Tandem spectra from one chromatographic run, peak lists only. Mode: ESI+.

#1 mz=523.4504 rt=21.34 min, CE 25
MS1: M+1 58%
m/e       rel_int %
344.1864  10.1
310.9844  10.0
301.2280  40.2
267.2099  100.0
248.8955  10.2
211.1474  12.5
197.1307  9.5
185.1311  14.0
152.9063  10.6
145.1009  28.3
110.9448  11.9

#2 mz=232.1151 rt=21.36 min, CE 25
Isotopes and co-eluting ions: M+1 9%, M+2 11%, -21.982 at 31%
m/e       rel_int %
232.1151  100.0
122.8535  1.1

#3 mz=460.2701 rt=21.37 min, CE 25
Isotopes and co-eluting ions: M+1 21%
m/e       rel_int %
425.3279  7.3
301.2325  6.7
296.0461  5.4
234.7296  5.4
229.8145  8.0
147.0647  6.4
135.0803  19.9
119.0856  100.0
103.9146  4.7

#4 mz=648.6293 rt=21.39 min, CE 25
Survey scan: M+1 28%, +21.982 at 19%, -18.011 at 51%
m/e       rel_int %
630.6127  16.6
612.6152  6.5
503.9570  5.8
435.6609  5.6
301.2235  5.7
282.2769  8.8
264.2678  100.0
184.0733  51.8
114.9559  4.7
83.1026   4.7

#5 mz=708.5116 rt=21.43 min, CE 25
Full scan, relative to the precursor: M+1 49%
m/e       rel_int %
663.4548  70.3
614.0366  7.6
607.3897  97.0
551.3254  100.0
495.2638  80.8
301.2176  13.6
197.2322  6.7
195.1603  6.2
184.0733  10.7

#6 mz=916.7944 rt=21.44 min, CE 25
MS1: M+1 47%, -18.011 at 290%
m/e       rel_int %
617.5170  53.2
615.4980  97.0
603.5311  65.4
601.5211  33.3
589.4802  75.7
577.5139  35.9
575.5055  47.8
301.2400  57.7
301.2001  50.6
277.2161  97.0
261.2195  27.3
184.0735  100.0
109.1015  43.9
81.0702   45.7

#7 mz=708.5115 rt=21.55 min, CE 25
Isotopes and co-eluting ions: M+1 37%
m/e       rel_int %
663.4529  65.8
607.3913  100.0
551.3262  92.3
495.2629  66.3
439.2012  7.8
301.2502  10.7
301.2118  9.8
209.0607  5.0
184.0739  7.4
91.8992   5.3

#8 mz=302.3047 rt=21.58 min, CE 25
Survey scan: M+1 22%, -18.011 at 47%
m/e       rel_int %
302.3045  100.0
302.2682  11.0
302.1404  13.4
301.2460  6.4
301.2076  6.6

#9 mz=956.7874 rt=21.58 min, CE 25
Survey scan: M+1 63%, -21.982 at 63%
m/e       rel_int %
925.6321  60.7
495.9598  50.7
412.1298  55.0
287.8863  52.3
164.9666  50.6
102.1276  100.0

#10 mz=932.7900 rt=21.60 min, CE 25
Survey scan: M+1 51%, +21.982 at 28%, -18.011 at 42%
m/e       rel_int %
869.7474  82.3
507.8821  90.4
144.9096  100.0
86.9303   72.7

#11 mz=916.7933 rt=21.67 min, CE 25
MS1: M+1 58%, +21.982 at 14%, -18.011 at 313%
m/e       rel_int %
696.4250  27.7
615.4927  51.3
301.2276  100.0
277.2155  44.4
113.9546  28.7

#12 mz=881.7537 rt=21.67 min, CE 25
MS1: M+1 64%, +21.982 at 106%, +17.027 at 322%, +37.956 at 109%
m/e       rel_int %
881.7560  100.0
625.5059  5.7
603.5310  4.8
301.2364  9.8
288.0580  3.4
184.0730  5.3
173.9008  3.2
137.9271  3.4

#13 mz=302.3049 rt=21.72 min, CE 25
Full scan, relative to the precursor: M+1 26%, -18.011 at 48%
m/e       rel_int %
302.3040  100.0
212.2555  3.6

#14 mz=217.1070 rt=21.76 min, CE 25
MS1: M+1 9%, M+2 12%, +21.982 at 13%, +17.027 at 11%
m/e       rel_int %
217.1053  100.0
199.0965  8.4
194.1376  2.6
175.1118  3.0
173.0806  65.5
155.0701  68.2
129.0545  12.0
111.0441  30.7
101.0597  5.9
89.0598   7.5
83.0495   6.1

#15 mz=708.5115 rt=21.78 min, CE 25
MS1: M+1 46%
m/e       rel_int %
663.4517  64.7
647.7135  7.1
607.3881  90.0
551.3275  100.0
546.9761  7.7
495.2643  84.4
439.2015  9.5
437.7981  10.1
301.2286  16.2
260.9658  7.8
222.0587  7.9
184.0734  7.4
77.9813   6.3

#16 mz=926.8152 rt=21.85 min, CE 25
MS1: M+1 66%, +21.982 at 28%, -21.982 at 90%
m/e       rel_int %
658.1326  71.9
650.6863  74.4
377.7335  75.7
293.2134  100.0
214.2067  59.2
184.0748  73.2
138.0956  67.7

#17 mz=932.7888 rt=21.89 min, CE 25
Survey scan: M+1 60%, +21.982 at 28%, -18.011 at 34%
m/e       rel_int %
627.5232  100.0
193.0025  81.9
106.9565  77.2
99.9566   83.7

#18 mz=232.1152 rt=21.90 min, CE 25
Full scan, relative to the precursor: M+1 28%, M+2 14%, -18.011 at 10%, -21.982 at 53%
m/e       rel_int %
232.1150  100.0
197.1147  2.4
173.0814  2.9

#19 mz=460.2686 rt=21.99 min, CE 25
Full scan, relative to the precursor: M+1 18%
m/e       rel_int %
425.3266  7.0
313.2737  6.9
135.0803  22.7
119.0855  100.0

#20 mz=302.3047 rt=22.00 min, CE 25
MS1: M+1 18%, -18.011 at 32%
m/e       rel_int %
302.3040  100.0
198.0814  2.7

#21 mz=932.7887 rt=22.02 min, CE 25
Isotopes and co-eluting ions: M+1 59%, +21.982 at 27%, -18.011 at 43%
m/e       rel_int %
665.1699  44.3
301.2351  100.0
301.1998  49.2

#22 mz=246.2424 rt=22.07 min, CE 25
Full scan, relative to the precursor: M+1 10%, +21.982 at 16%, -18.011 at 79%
m/e       rel_int %
246.2425  100.0
227.8218  8.4

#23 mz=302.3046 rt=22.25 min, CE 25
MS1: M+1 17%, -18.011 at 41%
m/e       rel_int %
302.3041  100.0
228.5000  7.5
198.3991  3.6
112.4585  3.0
91.2077   3.1

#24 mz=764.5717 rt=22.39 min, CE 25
m/e       rel_int %
623.5041  64.8
623.4115  5.2
460.2792  4.5
374.0741  4.3
301.2172  12.3
217.2671  4.2
184.0731  6.1
102.1278  100.0
79.0543   4.1

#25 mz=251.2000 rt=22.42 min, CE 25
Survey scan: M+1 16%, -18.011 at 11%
m/e       rel_int %
251.1995  100.0
233.1895  20.8
215.1793  20.6
135.1160  15.0
135.0797  15.9
123.1159  15.0
123.0796  16.1
121.1008  23.0
119.0855  18.7
113.0956  20.2
107.0853  20.2
95.0854   28.5
93.0699   17.7
81.0700   19.8

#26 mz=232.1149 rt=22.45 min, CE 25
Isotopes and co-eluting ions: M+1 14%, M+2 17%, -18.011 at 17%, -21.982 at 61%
m/e       rel_int %
232.1694  7.0
232.1402  3.5
232.1147  100.0
232.0898  4.4
232.0608  3.6

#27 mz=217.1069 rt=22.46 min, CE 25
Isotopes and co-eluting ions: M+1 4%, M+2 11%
m/e       rel_int %
217.1054  100.0
199.0962  8.1
173.0806  62.0
161.1314  4.0
155.0700  60.2
129.0545  13.1
111.0441  28.4
101.0599  7.1
89.0600   7.0
89.0239   2.7
83.0494   5.7
80.9480   2.9

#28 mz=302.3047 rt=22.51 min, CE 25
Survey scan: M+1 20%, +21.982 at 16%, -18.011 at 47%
m/e       rel_int %
302.3044  100.0
144.8912  3.0

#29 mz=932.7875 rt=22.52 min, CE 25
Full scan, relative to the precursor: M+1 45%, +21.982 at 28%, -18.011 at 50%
m/e       rel_int %
646.8508  36.5
301.2378  54.6
240.8594  38.1
238.2818  32.4
226.8909  34.6
226.8667  100.0
135.0449  36.2
110.9395  39.5
93.9601   34.0

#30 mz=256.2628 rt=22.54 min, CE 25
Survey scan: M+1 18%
m/e       rel_int %
256.2626  100.0
250.9378  11.0
232.9273  11.6

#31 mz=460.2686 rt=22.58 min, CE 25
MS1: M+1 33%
m/e       rel_int %
460.2724  7.5
425.3298  8.4
313.2746  6.2
301.2168  7.0
228.9515  12.1
135.0801  18.8
119.0854  100.0

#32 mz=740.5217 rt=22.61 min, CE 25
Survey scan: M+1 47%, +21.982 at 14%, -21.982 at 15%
m/e       rel_int %
599.4973  100.0
313.2724  56.1
310.2598  17.7
301.2203  48.0

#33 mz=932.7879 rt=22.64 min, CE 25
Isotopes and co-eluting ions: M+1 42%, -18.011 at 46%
m/e       rel_int %
737.6460  81.2
736.0482  82.6
551.1703  85.2
508.5083  73.4
301.2338  83.4
293.2145  100.0
230.1240  86.0
132.8453  78.0
119.8986  84.8
102.1274  82.0
92.0200   79.4

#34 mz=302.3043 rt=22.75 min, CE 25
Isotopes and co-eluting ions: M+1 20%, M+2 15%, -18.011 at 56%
m/e       rel_int %
302.3041  100.0
123.1430  3.1
120.9579  2.8
120.0294  2.7
80.8746   2.7

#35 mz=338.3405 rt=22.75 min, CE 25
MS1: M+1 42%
m/e       rel_int %
338.3399  100.0
301.2271  45.1
229.0995  56.8
138.8702  26.4
97.1008   36.2
83.0855   31.5

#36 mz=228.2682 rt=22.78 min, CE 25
m/e       rel_int %
228.2684  100.0
193.1591  3.2
186.0577  2.9
175.1472  4.9
168.1346  3.3
110.9405  2.7
109.1013  6.4
102.9803  3.2
95.0859   9.3

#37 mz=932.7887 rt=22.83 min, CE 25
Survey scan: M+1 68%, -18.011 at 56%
m/e       rel_int %
671.1120  100.0
442.8738  84.9
245.8563  81.1
239.7531  78.3

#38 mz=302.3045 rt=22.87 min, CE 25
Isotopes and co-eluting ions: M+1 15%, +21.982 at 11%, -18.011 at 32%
m/e       rel_int %
302.3041  100.0
256.0780  3.3
228.7472  5.1
112.0838  3.6

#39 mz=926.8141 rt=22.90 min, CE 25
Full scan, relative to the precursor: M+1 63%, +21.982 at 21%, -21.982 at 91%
m/e       rel_int %
337.1878  76.4
293.2079  90.4
280.7662  85.9
252.1101  93.4
184.0727  100.0
110.9412  100.0
95.0865   97.9

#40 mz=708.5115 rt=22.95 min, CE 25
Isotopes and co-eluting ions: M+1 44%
m/e       rel_int %
663.4505  72.5
607.3916  91.2
551.3260  100.0
495.2645  87.2
350.0889  7.7
301.2210  11.5
262.7630  8.3
248.2414  6.3
168.7982  7.1
168.0737  8.1

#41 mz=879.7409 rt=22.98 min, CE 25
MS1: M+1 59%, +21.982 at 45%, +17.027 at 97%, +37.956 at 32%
m/e       rel_int %
879.7393  100.0
623.5007  5.6
606.5547  4.2
605.5468  4.4
599.5021  4.2
597.4879  4.7
587.3701  2.3
580.5392  8.9
579.5320  4.3
578.5219  7.3
577.5198  7.7
575.5139  3.9
301.2270  5.2
156.1926  2.3

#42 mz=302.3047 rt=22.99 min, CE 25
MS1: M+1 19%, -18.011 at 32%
m/e       rel_int %
302.3044  100.0
302.2692  6.7
302.2152  3.5
302.1421  7.1
301.2141  3.0

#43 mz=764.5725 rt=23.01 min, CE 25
m/e       rel_int %
727.5139  4.3
704.4282  4.2
623.5017  39.3
467.3619  4.8
440.4501  4.3
341.3294  4.3
301.2379  4.8
227.1427  6.2
193.9073  5.3
162.8766  3.8
130.1138  3.7
119.0097  4.5
102.1279  100.0

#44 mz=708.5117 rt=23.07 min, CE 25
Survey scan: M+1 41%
m/e       rel_int %
663.4529  75.2
607.3914  100.0
551.3281  97.8
532.4670  8.8
495.2656  81.3
439.1993  11.0
328.9857  9.9
228.0959  20.2
210.9170  8.0
207.0920  9.3
143.0760  9.3
142.9011  7.6
90.0529   8.0

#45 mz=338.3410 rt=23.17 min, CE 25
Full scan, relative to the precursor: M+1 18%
m/e       rel_int %
338.3404  100.0
321.3130  43.1
303.3057  41.5
301.2254  61.0
229.0406  32.3
227.1509  45.3
150.9329  31.4
88.1122   53.5
83.0861   34.9

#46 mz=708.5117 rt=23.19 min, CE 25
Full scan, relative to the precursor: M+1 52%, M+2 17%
m/e       rel_int %
663.4551  70.9
607.3904  100.0
551.3268  93.4
495.2645  72.7
301.2397  10.8

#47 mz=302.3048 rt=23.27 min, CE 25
m/e       rel_int %
302.3042  100.0
110.9402  3.4

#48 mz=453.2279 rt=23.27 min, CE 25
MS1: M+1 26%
m/e       rel_int %
404.4448  7.7
268.1351  7.7
102.1279  100.0

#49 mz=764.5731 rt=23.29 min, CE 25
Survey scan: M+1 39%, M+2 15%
m/e       rel_int %
623.5046  40.1
371.3457  4.2
351.3830  3.9
340.2518  3.9
301.2297  13.6
216.2444  4.2
135.0824  4.0
102.1280  100.0
97.1089   3.7

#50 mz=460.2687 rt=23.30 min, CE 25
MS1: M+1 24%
m/e       rel_int %
440.8074  6.9
425.3260  11.8
415.2104  11.6
326.2129  6.4
323.8040  7.1
313.2715  7.5
301.2477  11.0
301.2083  13.2
210.2636  6.1
135.0804  26.1
119.0854  100.0
110.9366  7.2

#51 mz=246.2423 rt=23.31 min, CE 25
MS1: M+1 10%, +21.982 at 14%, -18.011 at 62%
m/e       rel_int %
246.2425  100.0
201.9279  2.9

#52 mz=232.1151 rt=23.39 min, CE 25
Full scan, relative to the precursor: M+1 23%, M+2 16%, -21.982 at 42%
m/e       rel_int %
232.1149  100.0
159.9531  2.4

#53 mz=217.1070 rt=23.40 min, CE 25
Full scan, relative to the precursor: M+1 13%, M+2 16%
m/e       rel_int %
217.1058  100.0
199.0959  9.9
173.0807  70.6
155.0702  53.3
133.1017  2.7
129.0547  12.1
125.0590  2.7
119.0855  2.6
111.0442  27.7
101.0601  3.9
89.0601   4.6
83.0863   2.7
83.0495   4.4
80.9485   4.1

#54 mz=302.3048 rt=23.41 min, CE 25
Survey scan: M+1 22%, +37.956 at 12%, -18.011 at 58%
m/e       rel_int %
302.3041  100.0
302.2691  8.6
302.1762  4.7
302.1409  10.4

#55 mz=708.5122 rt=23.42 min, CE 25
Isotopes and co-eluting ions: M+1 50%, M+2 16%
m/e       rel_int %
702.8347  9.3
663.4561  72.0
607.3907  82.5
551.3291  100.0
495.2665  73.3
389.9453  8.6
301.2473  15.9
301.2103  17.0
269.0893  7.8
245.9408  8.2
159.9745  8.7

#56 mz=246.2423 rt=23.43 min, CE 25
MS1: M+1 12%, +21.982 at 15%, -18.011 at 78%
m/e       rel_int %
246.2424  100.0
226.8960  5.5

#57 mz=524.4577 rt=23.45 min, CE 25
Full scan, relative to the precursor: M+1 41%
m/e       rel_int %
496.8321  21.1
350.6566  17.8
268.2122  17.7
267.2106  21.6
228.8084  20.6
184.0737  100.0
157.0998  15.0
145.1006  27.6
104.1070  57.2

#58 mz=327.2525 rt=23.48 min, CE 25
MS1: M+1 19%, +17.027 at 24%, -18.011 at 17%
m/e       rel_int %
327.2511  100.0
301.2314  33.1
271.2253  20.5
213.9240  20.7
174.9902  21.4
135.1168  31.2
133.0862  29.5
123.1168  31.5
109.1010  34.3
98.9844   51.3
97.1013   27.1
95.0857   44.9
89.0601   49.0
81.0702   39.8

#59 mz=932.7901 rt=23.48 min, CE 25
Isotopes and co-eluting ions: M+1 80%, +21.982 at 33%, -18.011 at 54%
m/e       rel_int %
910.1857  100.0
453.2013  79.5
95.9138   85.9

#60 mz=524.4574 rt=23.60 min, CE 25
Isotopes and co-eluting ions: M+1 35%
m/e       rel_int %
524.4598  24.3
496.8353  33.3
479.1375  24.2
347.8327  23.4
268.2158  35.7
253.1938  26.7
229.1237  25.1
197.1321  32.4
184.0726  100.0
183.1148  28.1
175.1467  21.6
119.8350  19.9
110.9409  23.9
104.1071  95.1

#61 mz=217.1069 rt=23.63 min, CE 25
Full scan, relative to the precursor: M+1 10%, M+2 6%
m/e       rel_int %
217.1054  100.0
199.0958  9.3
173.0806  61.4
155.0700  61.6
135.1163  3.3
133.1009  3.7
129.0540  10.9
121.1009  2.7
111.0443  30.2
101.0595  6.0
89.0598   4.2
83.0493   5.6
80.9482   4.8

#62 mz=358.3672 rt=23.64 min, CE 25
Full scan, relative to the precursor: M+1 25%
m/e       rel_int %
358.3673  100.0
197.2255  2.6
122.0473  2.4

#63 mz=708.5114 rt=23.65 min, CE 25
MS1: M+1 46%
m/e       rel_int %
663.4578  71.2
607.3891  99.8
551.3281  100.0
495.2654  82.0
439.1989  9.3

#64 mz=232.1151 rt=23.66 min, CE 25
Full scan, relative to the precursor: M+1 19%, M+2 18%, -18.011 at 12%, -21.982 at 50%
m/e       rel_int %
232.1149  100.0
110.9468  2.5

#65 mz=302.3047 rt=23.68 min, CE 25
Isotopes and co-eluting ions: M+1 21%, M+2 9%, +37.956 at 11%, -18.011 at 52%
m/e       rel_int %
302.3042  100.0
129.8788  3.4

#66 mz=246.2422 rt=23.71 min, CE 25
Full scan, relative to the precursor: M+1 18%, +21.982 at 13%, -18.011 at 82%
m/e       rel_int %
246.2423  100.0
76.0004   3.9

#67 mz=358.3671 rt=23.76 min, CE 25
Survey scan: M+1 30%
m/e       rel_int %
358.3672  100.0
301.2254  2.7
228.8024  4.7

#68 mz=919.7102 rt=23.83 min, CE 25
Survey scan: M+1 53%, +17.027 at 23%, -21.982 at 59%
m/e       rel_int %
743.9659  51.8
301.2414  100.0
301.2020  75.8
99.0690   36.1
88.8798   37.9
79.9277   38.5

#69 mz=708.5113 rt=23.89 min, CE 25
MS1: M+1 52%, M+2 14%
m/e       rel_int %
663.4509  51.4
607.3919  82.6
551.3279  100.0
538.9346  7.8
495.2636  71.7
395.2303  7.4
301.2466  14.5
301.2071  13.9
94.8862   6.6

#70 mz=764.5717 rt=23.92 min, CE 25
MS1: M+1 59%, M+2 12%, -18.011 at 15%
m/e       rel_int %
623.5028  35.4
550.2815  4.6
440.0048  4.4
394.2443  4.8
379.8264  4.1
376.7520  4.3
231.0128  6.8
122.9986  4.4
102.1279  100.0
83.8690   4.5

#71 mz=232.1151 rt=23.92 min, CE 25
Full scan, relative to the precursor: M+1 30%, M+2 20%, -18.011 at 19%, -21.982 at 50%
m/e       rel_int %
232.1149  100.0
173.0805  4.9

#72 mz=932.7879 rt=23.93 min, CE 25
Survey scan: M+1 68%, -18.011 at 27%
m/e       rel_int %
480.0558  76.2
452.0293  100.0
364.4106  72.9
277.0152  79.1
111.9305  77.2

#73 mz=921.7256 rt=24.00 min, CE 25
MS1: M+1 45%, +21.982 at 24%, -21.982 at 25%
m/e       rel_int %
921.7388  100.0
851.0231  19.7
697.7288  19.9
421.7436  16.3
395.9449  20.9

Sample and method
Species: Mus musculus
Acquired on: Thermo Q Exactive Plus Orbitrap
Sample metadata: time: 3 h NAC; genotype: wild type; method: positive mode, reversed phase C18; treatment: 24 h fasting then N-acetylcysteine; material: liver; chromatography: Reversed phase; ACQUITY UPLC CSH C18 (100 x 2.1mm,1.7um)
Data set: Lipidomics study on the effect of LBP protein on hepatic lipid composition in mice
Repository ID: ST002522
